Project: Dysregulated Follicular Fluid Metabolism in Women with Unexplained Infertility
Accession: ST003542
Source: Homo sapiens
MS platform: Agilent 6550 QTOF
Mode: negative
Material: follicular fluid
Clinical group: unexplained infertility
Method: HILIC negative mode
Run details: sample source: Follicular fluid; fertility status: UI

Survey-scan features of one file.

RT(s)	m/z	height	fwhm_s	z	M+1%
1164	255.2310	4.6e2	18	-	-
1165	315.8326	4.2e2	5	-	-
1166	186.9154	5.7e2	36	-	-
1167	154.9738	6.0e2	12	-	-
1167	158.9212	4.2e2	16	-	-
1167	156.9547	3.9e2	13	-	-
1168	317.0976	7.0e2	48	-	-
1168	217.8577	5.7e2	12	-	-
1168	415.6448	4.8e2	11	-	-
1168	186.8716	4.2e2	6	-	-
1169	611.1438	3.3e2	14	-	-
1170	223.8345	1.0e3	15	-	-
1170	154.9594	7.5e2	12	-	-
1170	220.8477	5.2e2	17	-	-
1170	172.8898	3.5e2	10	-	-
1171	262.7836	4.4e2	14	-	-
1171	222.8430	4.1e2	18	-	-
1171	248.9729	3.8e2	8	-	-
1174	110.9076	6.1e2	80	-	-
1174	186.8751	5.5e2	12	-	-
1174	220.8103	3.7e2	9	-	-
1175	188.8618	4.6e2	11	-	-
1177	315.8313	2.9e2	5	-	-
1178	150.8867	4.9e2	9	-	-
1178	110.9045	4.9e2	11	-	-
1179	172.9267	4.1e2	26	-	-
1179	181.8969	3.0e2	11	-	-
1181	189.8699	2.5e2	10	-	-
1182	190.8583	4.9e2	14	-	-
1182	158.9781	4.2e2	11	-	-
1183	176.8217	4.5e2	10	-	-
1183	204.8250	4.4e2	11	-	-
1183	136.9156	4.1e2	28	-	-
1183	158.9204	3.2e2	11	-	-
1186	130.9664	5.5e2	32	-	-
1186	186.8669	3.6e2	10	-	-
1187	207.9295	3.8e2	9	-	-
1188	417.6446	3.1e2	9	-	-
1189	228.9609	5.7e2	28	-	-
1189	112.9823	4.3e2	13	-	-
1189	222.8438	3.3e2	9	-	-
1190	186.9143	4.8e2	14	-	-
1190	220.9268	3.5e2	8	-	-
1191	158.8919	7.5e2	115	-	-
1191	200.9199	5.0e2	20	-	-
1191	247.0004	4.5e2	6	-	-
1191	121.0295	4.1e2	29	-	-
1191	198.9418	3.5e2	8	-	-
1193	141.8685	1.1e3	33	-	-
1193	190.8550	5.5e2	7	-	-
1194	317.8303	3.3e2	8	-	-
1195	206.8665	8.6e2	10	-	-
1195	162.0195	7.1e2	31	-	-
1195	176.8256	6.9e2	29	-	-
1195	143.8843	6.5e2	21	-	-
1195	116.0492	6.4e2	83	-	-
1195	188.8594	6.4e2	70	-	-
1195	306.0696	6.3e2	11	-	-
1197	611.1442	3.3e2	7	-	-
1199	180.9738	7.6e2	16	-	-
1199	265.8474	5.6e2	6	-	-
1199	137.0261	5.6e2	13	-	-
1199	315.8328	3.9e2	13	-	-
1199	207.9290	3.7e2	8	-	-
1201	217.8622	7.9e2	18	-	-
1202	208.8667	6.3e2	48	-	-
1203	124.8904	1.1e3	72	-	-
1203	417.6423	3.6e2	12	-	-
1203	343.9908	3.4e2	7	-	-
1204	283.2638	6.7e2	96	-	-
1204	171.0202	4.3e2	39	-	-
1204	260.7886	3.5e2	15	-	-
1205	230.8480	6.6e2	33	-	-
1206	170.9435	6.0e2	7	-	-
1206	152.9780	5.7e2	33	-	-
1206	206.9726	4.6e2	25	-	-
1206	186.9156	4.2e2	15	-	-
1207	228.8512	6.7e2	64	-	-
1207	305.0479	4.5e2	18	-	-
1209	158.9789	4.7e2	13	-	-
1210	135.9013	5.7e2	54	-	-
1211	132.8847	1.1e3	17	-	-
1211	217.8558	5.6e2	15	-	-
1211	110.9036	4.5e2	8	-	-
1212	207.9326	4.3e2	8	-	-
1213	184.9486	7.1e2	73	-	-
1213	204.8261	3.5e2	7	-	-
1215	354.9935	4.1e2	18	-	-
1216	116.0355	8.0e2	42	-	-
1216	165.8397	7.0e2	74	-	-
1218	152.8828	4.4e2	26	-	-
1219	138.9187	6.4e2	111	-	-
1219	228.9582	4.4e2	7	-	-
1219	256.7690	3.4e2	12	-	-
1221	317.0582	5.7e2	26	-	-
1221	207.9307	4.0e2	17	-	-
1222	143.8653	7.7e2	37	-	-
1222	229.8744	4.4e2	43	-	-
1222	651.0973	3.0e2	7	-	-
1224	264.9896	2.8e2	10	-	-
